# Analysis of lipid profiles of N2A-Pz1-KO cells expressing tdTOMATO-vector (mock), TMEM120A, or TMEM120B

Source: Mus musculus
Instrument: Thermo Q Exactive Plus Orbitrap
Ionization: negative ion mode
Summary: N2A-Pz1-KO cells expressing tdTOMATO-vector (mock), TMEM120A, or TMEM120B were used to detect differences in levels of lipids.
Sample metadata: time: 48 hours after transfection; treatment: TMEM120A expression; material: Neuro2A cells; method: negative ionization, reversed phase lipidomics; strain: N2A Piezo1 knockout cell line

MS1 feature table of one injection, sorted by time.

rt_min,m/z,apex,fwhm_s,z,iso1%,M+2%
10.86,210.9866,4.7e4,62,-,-,-
10.87,227.0540,3.1e5,9,-,-,-
10.88,435.3327,1.2e5,11,-,-,-
10.88,630.3364,8.1e4,10,-,-,-
10.89,614.3441,1.6e5,13,1,34,-
10.89,235.0224,1.1e5,70,-,-,-
10.89,356.2918,6.2e4,10,1,32,-
10.91,594.4137,6.5e4,11,1,46,-
10.92,465.3228,7.0e4,5,-,-,-
10.93,449.0417,6.8e4,11,-,-,-
10.94,243.2240,7.0e4,9,-,-,-
10.94,487.2262,5.3e4,6,-,-,-
10.94,306.0263,5.2e4,13,-,-,-
10.95,346.2452,8.7e4,10,-,-,-
10.95,339.2326,6.7e4,13,-,-,-
10.95,455.0133,5.4e4,13,3,62,-
10.95,551.0316,4.8e4,11,-,-,-
10.96,373.0103,1.0e5,9,-,-,-
10.97,323.2202,2.3e5,9,1,20,-
10.98,347.2415,1.6e5,10,-,-,-
10.98,405.2232,9.1e4,9,-,-,-
10.98,465.3224,7.1e4,7,-,-,-
10.98,337.2051,6.0e4,12,-,-,-
10.98,385.1915,5.5e4,9,-,-,-
10.98,433.2642,1.2e5,9,-,-,-
10.98,573.2420,7.2e4,5,-,-,-
10.98,479.3739,5.9e4,5,-,-,-
10.98,457.3432,5.4e4,8,-,-,-
10.99,325.2746,1.2e5,16,-,-,-
10.99,342.2527,9.3e4,3,-,-,-
11.00,783.5244,1.8e5,13,1,33,-
11.00,431.2647,6.3e4,11,-,-,-
11.01,580.3618,3.7e5,14,-,-,-
11.01,204.9424,1.6e5,85,-,-,-
11.01,491.2387,1.5e5,10,1,29,-
11.01,492.3621,9.1e4,12,-,-,-
11.01,283.2430,9.0e4,12,-,-,-
11.01,658.4085,8.4e4,10,-,-,-
11.01,306.2424,4.8e4,3,-,-,-
11.02,219.0286,3.8e5,2,-,-,-
11.02,217.0346,2.8e5,2,-,-,-
11.02,446.3307,1.0e5,5,-,-,-
11.02,400.2243,9.7e4,8,-,-,-
11.02,412.2103,8.8e4,9,-,-,-
11.02,768.5055,8.6e4,8,-,-,-
11.03,365.2503,3.6e5,11,-,-,-
11.03,607.4727,3.6e5,8,1,43,-
11.03,629.4550,2.3e5,8,1,49,-
11.03,363.2095,1.8e5,9,-,-,-
11.03,435.2526,9.1e4,9,1,33,-
11.03,766.5262,9.1e4,10,-,-,-
11.03,653.4547,8.6e4,7,1,55,-
11.03,638.4402,7.2e4,6,-,-,-
11.03,389.2503,6.6e4,10,-,-,-
11.03,292.0248,5.5e4,11,-,-,-
11.03,442.2313,5.0e4,10,-,-,-
11.04,343.2459,2.8e5,12,-,-,-
11.04,388.2104,2.0e5,11,-,-,-
11.04,631.4733,1.6e5,6,1,56,-
11.04,383.2647,1.5e5,11,-,-,-
11.04,606.4581,1.3e5,8,-,-,-
11.04,423.2207,1.0e5,10,-,-,-
11.04,425.2694,9.3e4,7,-,-,-
11.04,364.2539,9.1e4,9,-,-,-
11.04,371.2202,7.2e4,11,-,-,-
11.04,631.2452,6.9e4,13,-,-,-
11.04,349.1703,6.1e4,9,-,-,-
11.04,365.2066,5.9e4,7,-,-,-
11.04,401.2099,5.8e4,9,-,-,-
11.04,377.2098,5.6e4,10,-,-,-
11.04,283.2343,5.4e4,6,-,-,-
11.04,453.3004,5.2e4,10,-,-,-
11.04,712.4628,5.0e4,8,-,-,-
11.04,449.2692,4.9e4,7,-,-,-
11.04,455.2607,4.9e4,9,-,-,-
11.04,259.9993,4.9e4,12,-,-,-
11.04,473.3058,4.8e4,19,-,-,-
11.04,339.2093,3.0e5,9,1,28,40
11.04,340.2537,2.7e5,12,-,-,-
11.04,434.2608,2.5e5,10,1,14,12
11.04,419.2276,1.6e5,9,-,-,-
11.04,376.2244,1.3e5,11,-,-,-
11.04,315.2092,1.2e5,9,-,-,-
11.04,403.3065,8.8e4,9,-,-,-
11.04,381.2454,6.0e4,10,-,-,-
11.04,403.2640,5.7e4,6,-,-,-
11.04,368.2493,5.3e4,7,-,-,-
11.04,535.2260,4.6e4,11,-,-,-
11.05,583.4729,3.7e5,8,1,39,-
11.05,491.3587,2.9e5,16,-,-,-
11.05,361.1914,1.6e5,11,-,-,-
11.05,364.2102,1.2e5,13,-,-,-
11.05,386.3275,1.2e5,10,-,-,-
11.05,447.2515,1.2e5,12,-,-,-
11.05,413.2362,7.0e4,6,-,-,-
11.05,837.4809,6.9e4,9,-,-,-
11.05,363.1885,6.9e4,10,-,-,-
11.05,793.4632,5.0e4,10,-,-,-
11.05,379.1581,4.6e4,8,-,-,-
11.06,559.4732,3.5e5,8,1,36,-
11.06,605.4547,3.1e5,8,-,-,-
11.06,525.2418,2.6e5,13,-,-,-
11.06,423.2515,1.5e5,13,1,28,-
11.06,687.4595,1.2e5,9,1,47,-
11.06,520.3404,1.2e5,15,1,34,-
11.06,337.1914,9.5e4,12,-,-,-
11.06,711.4593,8.4e4,9,-,-,-
11.06,467.3146,6.5e4,7,-,-,-
11.06,282.2403,6.2e4,8,-,-,-
11.06,609.4799,5.9e4,6,-,-,-
11.06,399.2730,5.5e4,6,-,-,-
11.06,451.3044,5.1e4,7,-,-,-
11.06,587.2576,5.0e4,11,-,-,-
11.06,479.2604,4.9e4,7,-,-,-
11.07,399.2207,3.6e5,11,-,-,-
11.07,367.2459,1.9e5,11,-,-,-
11.07,407.2646,1.8e5,10,-,-,-
11.07,581.4548,1.6e5,10,1,44,-
11.07,549.2416,1.5e5,13,1,30,-
11.07,809.5398,1.4e5,16,-,-,-
11.07,389.2137,7.4e4,6,-,-,-
11.07,766.4902,7.2e4,11,1,54,-
11.07,387.2424,7.1e4,9,-,-,-
11.07,391.2462,7.1e4,11,-,-,-
11.07,635.2907,6.2e4,7,1,40,-
11.07,477.3701,5.5e4,12,-,-,-
11.07,433.2434,5.2e4,7,-,-,-
11.07,437.2494,5.0e4,9,-,-,-
11.07,509.3441,4.7e4,6,-,-,-
11.08,467.2387,3.7e5,11,1,30,-
11.08,443.2278,1.5e5,9,-,-,-
11.08,663.4579,9.7e4,10,1,63,-
11.08,423.3841,8.2e4,12,-,-,-
11.08,339.2539,7.9e4,11,-,-,-
11.08,505.2545,6.9e4,13,-,-,-
11.08,769.4639,6.5e4,8,-,-,-
11.08,282.2428,6.2e4,8,-,-,-
11.08,357.2451,6.1e4,11,-,-,-
11.09,385.2639,2.1e5,12,-,-,-
11.09,607.2449,1.1e5,14,1,42,-
11.09,581.3652,1.1e5,12,-,-,-
11.09,375.2743,9.0e4,7,-,-,-
11.09,344.2493,7.5e4,6,-,-,-
11.09,602.3435,6.0e4,15,-,-,-
11.09,419.1945,5.8e4,8,-,-,-
11.09,454.2643,5.8e4,10,-,-,-
11.09,413.2492,5.4e4,8,-,-,-
11.09,387.2628,5.4e4,12,-,-,-
11.10,347.2200,1.1e5,11,-,-,-
11.10,325.2382,7.9e4,11,-,-,-
11.10,305.2485,7.3e4,10,-,-,-
11.10,745.4618,6.4e4,8,-,-,-
11.10,366.2491,6.3e4,9,-,-,-
11.10,511.2262,5.6e4,13,-,-,-
11.10,457.2434,5.5e4,9,-,-,-
11.10,362.1947,5.3e4,6,-,-,-
11.10,451.3193,5.2e4,12,-,-,-
11.10,341.2571,5.2e4,12,-,-,-
11.10,529.2543,5.0e4,12,-,-,-
11.11,227.2017,3.0e5,6,-,-,-
11.11,342.2537,2.2e5,10,-,-,-
11.11,366.2540,7.8e4,11,-,-,-
11.11,306.2424,7.4e4,5,-,-,-
11.11,418.2314,4.9e4,9,-,-,-
11.12,606.3772,2.0e5,14,-,-,-
11.12,526.2451,7.3e4,13,-,-,-
11.12,313.2205,6.5e4,5,-,-,-
11.12,429.2233,5.8e4,13,-,-,-
11.13,441.3220,3.5e5,12,1,33,-
11.13,389.2363,1.0e5,11,-,-,-
11.13,689.2495,5.1e4,8,-,-,-
11.13,472.3464,5.0e4,6,-,-,-
11.13,559.3598,4.7e4,10,-,-,-
11.14,269.2397,5.5e4,12,-,-,-
11.14,448.2548,4.8e4,12,-,-,-
11.14,317.2063,4.7e4,9,-,-,-
11.15,808.5363,2.6e5,17,-,-,-
11.15,410.3274,8.1e4,11,1,31,-
11.15,810.5430,4.8e4,7,-,-,-
11.17,349.2358,1.5e5,15,1,24,-
11.17,558.3566,1.2e5,13,-,-,-
11.17,692.4133,8.6e4,11,-,-,-
11.17,396.2179,8.2e4,12,-,-,-
11.17,461.3481,7.9e4,9,-,-,-
11.17,397.2573,5.6e4,9,-,-,-
11.17,242.1763,2.2e5,15,1,20,-
11.17,607.3807,7.1e4,14,-,-,-
11.17,395.2740,4.8e4,9,-,-,-
11.18,227.0540,3.0e5,21,-,-,-
11.18,373.2574,1.5e5,13,-,-,-
11.18,375.3115,8.2e4,9,-,-,-
11.19,447.3327,2.8e5,11,1,32,-
11.19,372.2610,7.4e4,10,-,-,-
11.19,551.0317,5.6e4,10,-,-,-
11.19,479.3740,4.7e4,9,-,-,-
11.20,227.2017,2.6e5,11,-,-,-
11.20,373.0104,1.1e5,11,-,-,-
11.20,270.2520,8.1e4,20,-,-,-
11.20,422.2930,6.6e4,9,-,-,-
11.21,652.4192,1.3e5,11,1,36,-
11.21,864.5253,6.6e4,10,1,55,-
11.21,507.3689,5.5e4,9,-,-,-
11.22,463.2646,7.7e4,17,-,-,-
11.23,204.9424,1.2e5,6,-,-,-
11.24,436.2765,1.3e5,10,-,-,-
11.24,441.2030,6.1e4,8,-,-,-
11.24,429.3221,5.2e4,9,1,41,-
11.24,291.0073,1.1e5,15,-,-,-
11.24,463.3639,1.1e5,10,1,25,-
11.24,431.2391,5.9e4,11,-,-,-
11.25,493.2545,1.4e5,10,-,-,-
11.26,387.0260,3.2e5,14,-,-,-
11.26,434.2766,2.6e5,10,1,24,-
11.26,226.0577,1.6e5,40,-,-,-
11.26,220.0275,1.5e5,4,-,-,-
11.26,367.0385,1.1e5,16,-,-,-
11.26,391.2662,7.9e4,9,-,-,-
11.27,508.3406,2.7e5,11,-,-,-
11.27,449.0417,6.9e4,13,-,-,-
11.27,306.0263,6.5e4,16,-,-,-
11.29,425.2363,1.0e5,8,1,24,-
11.29,575.2577,7.3e4,8,-,-,-
11.29,494.2579,4.8e4,7,-,-,-
11.30,469.0291,1.3e5,13,-,-,-
11.30,455.0135,5.5e4,13,-,-,-
11.30,718.4286,6.1e4,7,-,-,-
11.31,285.0355,1.5e5,15,-,-,-
11.32,665.2479,5.6e4,3,-,-,-
11.33,387.2729,7.8e4,10,-,-,-
11.33,386.2766,6.2e4,4,-,-,-
11.34,352.2238,1.9e5,2,-,-,-
11.34,345.2814,1.2e5,9,-,-,-
11.34,899.5082,9.8e4,11,-,-,-
11.34,792.5053,8.5e4,7,-,-,-
11.34,312.1719,8.4e4,6,-,-,-
11.34,477.1974,7.5e4,2,-,-,-
11.35,680.4520,2.1e5,14,-,-,-
11.35,429.0505,1.4e5,4,-,-,-
11.35,250.1450,1.3e5,9,-,-,-
11.35,352.2196,5.2e4,3,-,-,-
11.36,339.2422,1.7e5,3,-,-,-
11.36,341.2695,1.5e5,11,-,-,-
11.36,490.8913,1.1e5,13,-,-,-
11.36,401.2693,1.1e5,4,-,-,-
11.36,706.4677,8.6e4,11,-,-,-
11.36,211.0976,6.8e4,3,-,-,-
11.36,607.4701,1.2e5,3,-,-,-
11.36,405.2232,9.2e4,6,-,-,-
11.37,535.4724,1.7e5,10,-,-,-
11.37,365.2671,1.2e5,8,-,-,-
11.37,780.4698,1.1e5,4,-,-,-
11.37,422.2134,1.0e5,3,-,-,-
11.37,429.3006,8.5e4,5,-,-,-
11.37,957.5235,7.9e4,4,-,-,-
11.37,557.4548,7.6e4,5,-,-,-
11.38,561.4885,3.1e5,8,1,38,-
11.38,975.6868,1.5e5,3,-,-,-
11.38,235.0223,1.4e5,8,-,-,-
11.39,323.2201,2.9e5,12,-,-,-
11.39,359.2646,2.7e5,10,-,-,-
11.39,333.2453,2.5e5,10,-,-,-
11.39,313.1913,2.2e5,11,-,-,-
11.39,535.4614,1.8e5,6,-,-,-
11.39,255.3452,1.7e5,8,-,-,-
11.39,481.2544,1.5e5,7,-,-,-
11.39,254.9739,1.5e5,6,-,-,-
11.39,812.6823,1.4e5,8,-,-,-
11.40,395.2275,3.5e5,12,-,-,-
11.40,431.2607,3.3e5,8,-,-,-
11.40,370.2782,2.6e5,7,-,-,-
11.40,306.0448,2.4e5,6,-,-,-
11.40,409.2431,1.4e5,6,-,-,-
11.40,431.0476,1.3e5,4,-,-,-
11.40,365.2249,1.3e5,9,-,-,-
11.40,374.2765,1.1e5,11,-,-,-
11.41,221.0231,2.6e5,10,-,-,-
11.41,698.4658,2.3e5,11,-,-,-
11.41,204.9423,1.3e5,7,-,-,-
11.42,389.2493,3.8e5,9,-,-,-
11.42,258.2397,3.4e5,11,-,-,-
11.42,393.2774,2.7e5,7,-,-,-
11.42,355.1579,2.3e5,6,-,-,-
11.42,266.1511,1.9e5,9,-,-,-
11.42,617.3630,1.9e5,9,-,-,-
11.42,893.6829,1.7e5,9,-,-,-
11.42,250.1450,1.6e5,9,-,-,-
11.42,401.2697,1.6e5,7,-,-,-
11.42,401.3270,1.5e5,4,-,-,-
11.42,220.9905,1.3e5,19,-,-,-
11.43,433.2563,2.3e5,8,-,-,-
11.43,435.2128,1.6e5,11,-,-,-
11.43,256.3679,1.5e5,11,-,-,-
11.43,377.2695,1.5e5,12,-,-,-
11.43,431.3372,1.5e5,12,-,-,-
11.43,204.0359,1.0e5,26,-,-,-
11.43,413.2219,1.9e5,9,-,-,-
11.43,768.5416,1.7e5,9,-,-,-
11.43,293.2065,1.6e5,8,-,-,-
11.43,484.2130,1.3e5,9,-,-,-
11.43,894.5846,1.3e5,7,-,-,-
11.43,264.0331,9.8e4,4,-,-,-
11.44,840.4996,3.9e5,8,1,34,-
11.44,255.1896,3.4e5,11,-,-,-
11.44,393.2676,2.7e5,6,-,-,-
11.44,432.2599,2.7e5,6,-,-,-
11.44,811.6790,2.1e5,11,-,-,-
11.44,234.0259,1.9e5,7,-,-,-
11.44,353.2173,1.5e5,11,-,-,-
11.44,395.2745,1.3e5,7,-,-,-
11.45,340.2102,2.9e5,9,-,-,-
11.45,375.2729,2.6e5,10,-,-,-
11.45,216.0383,1.9e5,10,-,-,-
11.45,613.5222,1.4e5,5,-,-,-
11.46,388.2533,3.6e5,7,-,-,-
11.46,428.8734,2.3e5,10,-,-,-
11.46,779.4667,1.9e5,12,-,-,-
11.46,331.2551,1.9e5,3,-,-,-
11.47,399.2514,2.2e5,15,-,-,-
11.47,975.6874,1.5e5,4,-,-,-
11.47,422.2134,1.3e5,4,-,-,-
11.48,227.2017,2.9e5,19,-,-,-
11.48,359.2972,1.5e5,5,-,-,-
11.48,514.4818,1.4e5,6,-,-,-
11.49,395.1945,1.9e5,7,-,-,-
11.49,416.3063,1.7e5,3,-,-,-
11.49,583.2450,1.7e5,15,-,-,-
11.49,665.4735,1.2e5,6,-,-,-
11.49,332.2489,6.9e4,4,-,-,-
11.50,401.3383,3.4e5,12,-,-,-
11.50,403.3046,1.9e5,11,-,-,-
11.50,440.3379,1.9e5,10,-,-,-
11.50,780.4698,1.6e5,5,-,-,-
11.50,921.4979,1.2e5,4,-,-,-
11.50,226.0578,8.1e4,4,-,-,-
11.50,927.5385,7.0e4,5,-,-,-
11.51,661.4385,1.9e5,9,-,-,-
11.51,611.5735,1.4e5,5,-,-,-
11.51,957.5234,1.2e5,13,-,-,-
11.51,285.0356,1.1e5,5,-,-,-
11.51,204.9422,1.0e5,11,-,-,-
11.52,583.4705,1.8e5,16,-,-,-
11.52,211.1340,7.9e4,3,-,-,-
11.53,402.3415,1.0e5,5,-,-,-
11.53,405.2232,1.0e5,3,-,-,-
11.54,401.2363,1.9e5,12,-,-,-
11.55,723.4775,2.6e5,5,-,-,-
11.55,639.5569,2.3e5,7,-,-,-
11.55,254.2208,1.7e5,10,-,-,-
11.55,411.2794,1.1e5,13,-,-,-
11.56,467.0054,1.3e5,8,-,-,-
11.56,282.1012,1.3e5,9,-,-,-
11.56,639.5375,8.6e4,4,-,-,-
11.57,350.3098,1.6e5,6,-,-,-
11.57,353.1830,1.5e5,6,-,-,-
11.57,239.1288,1.1e5,16,-,-,-
11.57,642.3751,1.0e5,4,-,-,-
11.57,533.9997,9.2e4,8,-,-,-
11.57,611.5045,7.2e4,4,-,-,-
11.58,287.2857,3.6e5,11,-,-,-
11.58,284.2585,2.5e5,10,-,-,-
11.58,370.2953,2.4e5,10,-,-,-
11.58,655.4211,2.0e5,4,-,-,-
11.58,596.4292,1.7e5,10,-,-,-
11.58,587.4929,1.5e5,8,-,-,-
11.59,341.2250,2.0e5,9,-,-,-
11.59,570.5481,2.0e5,8,-,-,-
11.59,640.5599,1.8e5,5,-,-,-
11.59,277.1812,1.4e5,5,-,-,-
11.59,637.5887,1.2e5,7,-,-,-
11.59,456.2800,1.1e5,8,-,-,-
11.59,369.2618,1.1e5,9,-,-,-
11.59,510.2287,1.1e5,8,-,-,-
11.59,447.2600,6.5e4,3,-,-,-
11.60,609.4865,3.1e5,7,1,53,-
11.60,764.4743,1.4e5,12,-,-,-
11.60,232.9752,1.4e5,8,-,-,-
11.60,426.8766,1.1e5,6,-,-,-
11.61,410.2764,3.8e5,13,-,-,-
11.61,371.3275,2.6e5,10,-,-,-
11.61,365.2582,2.5e5,12,-,-,-
11.61,404.2883,1.2e5,5,-,-,-
11.61,717.4719,8.9e4,13,-,-,-
11.62,496.4367,3.9e5,10,-,-,-
11.62,421.2432,3.4e5,13,-,-,-
11.62,463.0116,2.7e5,44,-,-,-
11.62,367.2659,2.5e5,10,-,-,-
11.62,1056.5399,1.7e5,9,-,-,-
11.62,400.2922,1.5e5,9,-,-,-
11.62,394.3169,1.4e5,4,-,-,-
11.62,836.5688,1.3e5,8,-,-,-
11.62,443.3181,1.2e5,6,-,-,-
11.62,469.2546,1.1e5,13,-,-,-
11.62,749.4950,2.8e5,11,-,-,-
11.62,401.2886,2.4e5,12,-,-,-
11.62,492.3456,1.6e5,4,-,-,-
11.62,351.1860,1.6e5,10,-,-,-
11.62,415.2650,1.4e5,10,-,-,-
11.62,768.5420,1.4e5,10,-,-,-
11.62,290.2992,1.3e5,8,-,-,-
11.62,229.9694,9.1e4,6,-,-,-
